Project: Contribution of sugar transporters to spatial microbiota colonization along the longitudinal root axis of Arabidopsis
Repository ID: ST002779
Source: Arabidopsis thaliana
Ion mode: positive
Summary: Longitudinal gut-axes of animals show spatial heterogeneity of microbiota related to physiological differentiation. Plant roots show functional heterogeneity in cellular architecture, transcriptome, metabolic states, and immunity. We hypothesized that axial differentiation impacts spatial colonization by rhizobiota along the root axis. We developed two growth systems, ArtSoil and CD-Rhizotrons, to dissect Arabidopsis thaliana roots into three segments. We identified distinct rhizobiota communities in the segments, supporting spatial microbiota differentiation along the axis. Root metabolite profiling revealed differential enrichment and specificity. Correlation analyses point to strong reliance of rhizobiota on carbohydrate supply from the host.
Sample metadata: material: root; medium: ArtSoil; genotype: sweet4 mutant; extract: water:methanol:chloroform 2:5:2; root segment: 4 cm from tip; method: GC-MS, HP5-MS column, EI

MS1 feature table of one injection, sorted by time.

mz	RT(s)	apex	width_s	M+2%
157.0	966	9.6e3	5	-
229.1	966	9.0e3	3	-
249.1	966	8.2e3	5	-
306.1	966	7.5e3	5	-
321.1	966	7.5e3	5	-
163.0	966	6.6e3	4	-
145.0	966	4.1e3	4	-
345.1	966	4.1e3	5	-
451.2	966	2.9e3	3	-
222.0	966	2.7e3	4	-
265.0	966	2.0e3	4	-
318.1	966	1.9e3	7	-
346.1	966	1.7e3	7	-
331.1	966	1.2e4	3	-
231.1	966	8.8e3	3	-
143.0	966	7.9e3	4	-
221.1	966	7.8e3	4	-
91.0	966	5.3e3	9	-
230.1	966	4.3e3	11	-
247.0	966	3.8e3	4	-
317.1	966	2.5e3	3	-
255.0	966	2.3e3	5	-
293.1	966	2.3e3	2	-
453.2	966	2.2e3	3	-
234.0	966	1.9e3	4	-
220.1	966	8.8e3	2	-
203.1	966	5.9e3	2	-
332.1	966	5.2e3	3	-
155.0	966	3.8e3	2	-
333.1	966	3.1e3	3	-
287.1	966	2.8e3	6	-
113.0	966	2.8e3	5	-
81.0	966	2.8e3	5	-
177.0	966	2.7e3	3	-
201.0	966	2.5e3	3	-
183.0	966	2.2e3	2	-
246.1	966	2.2e3	2	-
83.0	966	2.0e3	14	-
109.0	966	2.0e3	4	-
377.1	966	1.7e3	4	-
241.0	966	2.4e3	2	-
289.1	968	2.5e3	2	-
245.0	973	2.6e3	3	-
141.0	974	1.8e3	2	-
321.1	974	1.1e4	2	12
441.2	974	8.5e3	2	23
456.2	974	7.2e3	2	27
189.0	974	6.3e3	2	-
382.1	974	3.0e3	2	-
175.0	974	2.1e3	2	-
345.1	974	2.0e3	2	-
331.1	974	1.9e3	2	-
205.1	974	1.5e4	2	-
393.2	974	1.2e4	2	25
293.1	974	9.5e3	2	-
143.0	974	7.1e3	2	-
292.1	974	6.4e3	2	-
206.1	974	5.7e3	2	-
243.1	974	5.7e3	2	-
161.0	974	5.0e3	2	-
190.1	974	4.8e3	2	-
203.1	974	4.6e3	2	-
230.1	974	4.3e3	2	-
157.0	974	4.2e3	2	-
177.0	974	4.0e3	2	-
135.0	974	3.7e3	3	-
231.0	974	3.5e3	2	-
215.0	974	3.1e3	2	-
317.1	974	2.6e3	2	-
119.0	974	2.5e3	3	-
271.1	974	2.1e3	2	-
229.0	974	1.9e3	2	-
244.1	974	1.8e3	2	-
406.1	974	1.8e3	2	-
507.3	975	8.9e3	2	-
343.1	975	6.1e3	2	-
508.3	975	5.3e3	2	17
419.2	975	4.4e3	2	22
304.1	975	3.3e3	2	-
145.0	975	2.4e3	4	-
102.0	975	2.2e3	3	-
277.1	975	1.8e3	2	-
159.0	975	1.8e3	4	-
201.0	975	1.8e3	2	-
392.1	975	1.8e3	2	-
417.1	975	2.6e3	3	-
279.0	975	2.1e3	3	-
415.0	975	5.9e3	2	-
295.1	975	4.9e3	2	24
208.0	975	3.7e3	4	-
327.0	975	3.6e3	3	-
431.1	975	2.3e3	2	-
461.0	975	1.9e3	2	-
429.1	976	7.8e3	2	-
430.1	976	4.0e3	2	-
505.1	976	1.9e3	2	-
341.0	976	8.2e3	2	-
503.2	976	4.8e3	2	-
401.0	976	4.1e3	2	28
416.0	976	2.7e3	2	-
324.9	976	2.5e3	2	-
233.1	976	7.6e3	2	-
399.0	976	2.1e3	2	-
202.0	976	1.9e3	2	-
327.2	981	5.3e3	2	-
145.0	982	2.2e3	2	-
352.1	982	2.0e3	2	-
341.1	983	1.7e3	2	-
169.0	984	2.0e3	2	-
361.2	985	4.4e3	2	21
189.0	985	1.9e3	4	-
129.0	986	4.4e3	4	-
307.1	986	1.9e3	2	-
89.0	986	2.5e3	3	-
305.1	986	1.8e3	5	-
217.1	986	1.3e4	3	13
103.0	986	9.0e3	4	-
157.0	986	4.7e3	2	-
262.1	986	3.6e3	2	-
229.1	986	3.0e3	2	-
84.0	986	2.2e3	3	-
327.3	986	1.2e4	2	9
83.0	986	2.1e3	3	-
299.0	987	1.8e3	4	-
357.1	988	2.2e3	3	-
290.1	988	5.8e3	2	-
292.1	989	1.8e3	2	-
291.1	989	2.0e3	3	-
316.1	990	1.1e4	2	12
202.0	990	3.7e3	2	-
301.1	990	4.6e3	2	-
293.1	992	1.9e3	2	-
204.1	993	8.2e3	2	-
139.1	995	3.4e3	2	-
157.1	995	7.6e3	2	12
155.1	995	3.2e3	2	-
111.1	995	2.7e3	2	-
83.0	995	2.7e3	2	-
97.0	996	3.6e3	2	-
229.1	996	2.5e3	2	-
247.1	996	1.8e3	2	-
319.1	998	8.4e3	4	19
205.1	998	5.4e3	4	-
257.2	999	2.6e3	2	-
221.0	1001	4.7e3	2	18
295.0	1001	2.1e3	2	-
126.0	1002	7.8e3	3	-
83.1	1002	3.7e3	3	-
111.1	1002	3.6e3	3	-
247.1	1002	2.1e3	2	-
156.0	1002	1.9e3	3	-
157.1	1002	9.9e3	3	12
139.1	1002	5.5e3	2	-
97.1	1002	5.0e3	3	-
229.1	1002	4.3e3	2	-
143.0	1002	2.0e3	3	-
231.1	1002	1.9e3	3	-
125.0	1002	1.7e3	3	-
155.1	1002	4.7e3	3	-
324.1	1003	2.0e3	2	-
218.1	1005	3.8e3	4	-
221.0	1007	2.6e3	3	-
361.1	1009	1.8e3	1	18
157.1	1011	9.3e3	2	-
110.1	1011	6.7e3	2	-
139.1	1011	4.0e3	2	-
229.1	1011	3.9e3	2	-
151.1	1011	2.5e3	5	-
179.1	1011	2.2e3	2	-
231.1	1011	2.0e3	2	-
125.1	1011	1.9e3	2	-
67.0	1012	1.6e4	2	-
262.2	1012	1.1e4	1	-
96.0	1012	1.0e4	2	-
150.1	1012	8.5e3	2	-
82.1	1012	8.2e3	2	-
145.0	1012	8.1e3	6	-
109.1	1012	7.7e3	2	-
135.1	1012	7.3e3	2	-
121.0	1012	7.2e3	2	-
97.1	1012	7.0e3	2	-
83.1	1012	6.6e3	2	-
94.1	1012	6.0e3	2	-
68.1	1012	6.0e3	2	-
136.1	1012	5.3e3	2	-
164.1	1012	4.6e3	2	-
155.1	1012	4.3e3	2	-
123.0	1012	4.2e3	2	-
111.1	1012	3.6e3	4	-
124.1	1012	3.5e3	2	-
122.0	1012	3.3e3	2	-
137.1	1012	3.2e3	1	-
409.1	1012	2.8e3	2	20
118.0	1012	2.6e3	6	-
138.1	1012	2.2e3	2	-
201.1	1012	2.1e3	5	-
152.1	1012	1.8e3	6	-
178.1	1012	6.2e3	2	-
220.2	1012	4.6e3	2	-
165.1	1012	2.0e3	2	-
339.3	1013	1.2e4	2	-
98.0	1013	3.4e3	6	-
132.0	1013	5.6e3	6	-
84.0	1013	3.9e3	8	-
222.2	1013	3.1e3	2	-
199.0	1013	3.0e3	6	-
264.2	1013	2.7e3	2	-
185.0	1013	2.7e3	6	-
180.1	1013	2.3e3	2	-
314.3	1014	1.3e4	2	10
337.2	1014	6.5e3	2	-
262.2	1014	4.0e3	2	-
243.1	1014	2.4e3	3	-
116.0	1015	3.1e3	6	-
160.1	1015	2.8e3	2	-
178.1	1015	2.3e3	2	-
129.0	1015	1.5e4	6	-
67.1	1015	1.3e4	2	-
93.1	1015	1.3e4	2	-
108.1	1015	1.2e4	2	-
80.1	1015	1.0e4	2	-
107.1	1015	9.3e3	2	-
91.0	1015	8.9e3	2	-
121.1	1015	8.8e3	2	-
94.1	1015	8.2e3	2	-
135.1	1015	7.9e3	2	-
119.0	1015	5.8e3	3	-
105.0	1015	5.8e3	2	-
122.1	1015	5.3e3	2	-
136.1	1015	5.3e3	2	-
163.1	1015	4.2e3	2	-
173.1	1015	4.0e3	2	-
92.0	1015	2.4e3	2	-
187.0	1015	2.2e3	3	-
159.0	1015	2.2e3	3	-
161.0	1015	2.2e3	2	-
175.1	1015	2.1e3	2	-
335.2	1015	8.3e3	1	-
120.0	1015	2.2e3	2	-
350.2	1015	2.2e3	1	-
177.1	1015	1.9e3	2	-
227.0	1015	1.8e3	2	-
357.1	1015	2.6e3	2	24
264.2	1016	2.4e3	2	-
337.2	1017	4.5e3	2	-
262.1	1018	6.1e3	2	-
202.0	1018	2.7e3	2	-
114.0	1018	1.8e3	2	-
217.1	1018	1.6e4	2	-
103.0	1018	8.2e3	3	-
394.2	1018	5.4e3	2	20
221.0	1018	3.3e3	2	-
336.1	1018	2.9e3	2	-
143.0	1018	2.6e3	8	-
365.2	1018	2.5e3	2	-
277.1	1018	2.3e3	2	-
172.0	1018	2.3e3	2	-
170.0	1018	2.0e3	2	-
364.2	1018	5.6e3	2	-
189.0	1018	4.8e3	2	-
305.1	1018	3.7e3	2	-
393.2	1018	3.4e3	2	-
306.1	1018	2.2e3	2	-
357.2	1019	9.6e3	2	13
115.0	1023	6.2e3	2	-
168.1	1023	3.4e3	2	-
85.1	1023	1.5e4	2	-
61.0	1023	1.4e4	2	8
105.0	1023	1.2e4	2	-
241.2	1023	1.2e4	2	-
99.1	1023	1.2e4	2	-
70.1	1023	1.1e4	2	-
112.1	1023	1.1e4	2	-
327.2	1023	1.0e4	2	-
93.1	1023	8.9e3	2	-
135.1	1023	8.8e3	2	-
173.1	1023	7.7e3	2	-
96.1	1023	7.2e3	2	-
121.0	1023	6.8e3	2	-
82.1	1023	6.5e3	2	-
101.0	1023	6.4e3	2	-
154.1	1023	6.2e3	2	-
174.1	1023	6.0e3	2	-
213.1	1023	6.0e3	2	-
283.2	1023	5.9e3	2	-
91.0	1023	5.5e3	2	-
223.2	1023	5.2e3	2	-
123.1	1023	5.1e3	2	-
86.0	1023	4.9e3	2	-
87.0	1023	4.7e3	2	-
269.1	1023	4.6e3	2	-
210.1	1023	3.6e3	2	-
140.1	1023	2.6e3	2	-
90.0	1023	2.4e3	2	-
137.1	1023	2.1e3	2	-
175.0	1023	1.7e3	3	-
84.1	1023	1.5e4	2	-
109.1	1023	1.4e4	2	-
271.2	1023	1.3e4	2	16
89.0	1023	1.2e4	2	-
188.1	1023	1.0e4	2	-
215.1	1023	1.0e4	2	-
199.1	1023	7.6e3	2	-
107.0	1023	7.4e3	2	-
229.1	1023	7.2e3	2	-
125.1	1023	6.7e3	2	-
311.2	1023	6.5e3	2	-
68.0	1023	6.4e3	2	-
157.0	1023	6.4e3	2	-
285.2	1023	5.5e3	2	-
355.3	1023	5.5e3	2	-
113.0	1023	4.6e3	2	-
110.1	1023	3.8e3	2	-
339.2	1023	3.7e3	2	-
139.1	1023	3.6e3	2	-
216.1	1023	3.3e3	2	-
167.1	1023	2.8e3	2	-
88.0	1023	2.8e3	2	-
312.2	1023	2.4e3	2	-
286.1	1023	2.1e3	2	-
200.1	1023	1.9e3	3	-
325.2	1023	1.9e3	2	-
237.2	1023	1.9e3	2	-
266.2	1023	1.8e3	2	-
238.2	1023	1.7e3	2	-
163.1	1023	2.2e3	2	-
124.1	1023	2.2e3	2	-
291.1	1025	4.3e3	2	-
292.1	1025	2.0e3	3	-
190.0	1025	2.7e3	4	-
255.1	1025	1.4e4	2	-
398.1	1025	1.4e4	2	-
217.1	1025	1.4e4	3	-
305.1	1025	7.6e3	2	-
394.1	1025	5.6e3	2	-
142.0	1025	3.8e3	4	-
383.1	1025	3.1e3	2	-
333.1	1025	2.1e3	3	-
409.0	1025	1.9e3	2	-
422.1	1026	1.3e4	2	26
344.1	1026	1.1e4	2	-
369.1	1026	1.1e4	2	-
587.3	1026	9.5e3	2	-
270.1	1026	9.3e3	2	-
318.1	1026	9.1e3	2	21
204.1	1026	8.6e3	3	-
301.1	1026	8.2e3	3	-
345.1	1026	7.8e3	2	-
239.0	1026	7.4e3	2	-
370.1	1026	7.0e3	2	15
181.0	1026	6.1e3	2	-
407.1	1026	5.7e3	2	-
387.1	1026	5.3e3	2	-
497.2	1026	4.6e3	2	27
433.2	1026	4.6e3	2	20
169.0	1026	4.4e3	3	-
308.0	1026	3.7e3	2	-
389.1	1026	3.4e3	2	-
367.1	1026	3.3e3	2	-
153.0	1026	3.1e3	4	-
331.1	1026	3.0e3	3	-
231.1	1026	2.6e3	4	-
381.1	1026	2.4e3	2	-
332.1	1026	2.4e3	3	-
151.0	1026	2.2e3	5	-
307.1	1026	2.1e3	2	-
280.1	1026	2.0e3	3	-
230.1	1026	8.3e3	3	-
225.0	1026	5.6e3	3	-
373.1	1026	5.0e3	2	-
245.1	1026	4.9e3	3	-
432.2	1026	3.6e3	2	-
205.1	1026	3.4e3	5	-
306.1	1026	3.1e3	3	-
589.3	1026	2.9e3	2	-
469.1	1026	1.9e3	2	-
400.1	1026	2.2e3	3	-
260.1	1027	3.3e3	1	-
112.0	1027	3.0e3	2	-
246.0	1027	2.1e3	4	-
329.1	1027	2.0e3	3	-
115.1	1027	1.5e4	2	-
218.1	1027	1.4e4	2	-
244.1	1027	1.3e4	3	-
210.1	1027	1.1e4	2	-
116.0	1027	7.0e3	2	-
139.0	1027	5.9e3	2	-
141.0	1027	5.0e3	2	-
182.1	1027	4.4e3	2	-
195.0	1027	4.1e3	3	-
347.2	1027	3.7e3	2	-
197.0	1027	3.7e3	3	-
254.0	1027	1.9e3	4	-
155.1	1027	1.2e4	2	-
297.1	1027	1.2e4	1	-
324.1	1027	1.0e4	2	-
274.1	1027	1.0e4	1	21
516.3	1027	1.0e4	2	30
216.1	1027	1.0e4	1	-
259.1	1027	9.8e3	2	-
